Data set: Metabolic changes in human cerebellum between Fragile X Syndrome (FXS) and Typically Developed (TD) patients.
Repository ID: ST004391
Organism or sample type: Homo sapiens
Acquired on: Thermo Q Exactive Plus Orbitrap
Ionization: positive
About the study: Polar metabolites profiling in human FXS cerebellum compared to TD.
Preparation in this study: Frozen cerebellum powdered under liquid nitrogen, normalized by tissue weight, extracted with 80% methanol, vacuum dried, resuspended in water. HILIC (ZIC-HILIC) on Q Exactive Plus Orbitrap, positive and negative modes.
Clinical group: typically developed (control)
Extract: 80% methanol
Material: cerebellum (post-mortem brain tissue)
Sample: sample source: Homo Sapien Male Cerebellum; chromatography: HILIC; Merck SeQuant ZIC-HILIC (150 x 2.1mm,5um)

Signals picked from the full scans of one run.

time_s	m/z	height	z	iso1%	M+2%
302	123.078	3.1e4	-	-	-
302	121.040	2.4e4	-	-	-
303	236.150	9.4e4	-	-	-
303	196.984	7.0e4	-	-	-
303	182.112	5.6e4	-	-	-
303	444.331	3.9e4	-	-	-
303	111.044	3.8e4	-	-	-
303	89.073	3.7e4	-	-	-
303	171.100	3.6e4	-	-	-
303	231.134	3.6e4	-	-	-
303	103.087	3.4e4	-	-	-
303	242.175	3.3e4	-	-	-
305	224.114	1.5e5	-	-	-
305	311.040	1.1e5	-	-	-
305	160.025	9.3e4	-	-	-
305	94.040	7.1e4	-	-	-
305	175.999	6.5e4	-	-	-
305	275.018	6.5e4	-	-	-
305	120.102	4.3e4	-	-	-
305	202.991	3.4e4	-	-	-
306	112.051	9.1e4	-	-	-
306	283.140	8.0e4	-	-	-
306	258.953	5.6e4	-	-	-
306	129.055	5.2e4	-	-	-
306	124.087	5.1e4	-	-	-
306	210.135	4.7e4	-	-	-
306	551.631	3.9e4	-	-	-
306	265.103	3.0e4	-	-	-
306	118.069	2.1e4	-	-	-
307	201.052	1.4e5	-	-	-
307	213.123	9.4e4	-	-	-
307	124.112	3.6e4	-	-	-
307	186.185	3.5e4	-	-	-
307	296.063	3.4e4	-	-	-
309	251.992	8.1e4	-	-	-
309	158.118	3.8e4	-	-	-
310	225.146	1.2e5	-	-	-
310	152.071	8.8e4	-	-	-
310	129.139	8.4e4	-	-	-
310	240.109	7.0e4	-	-	-
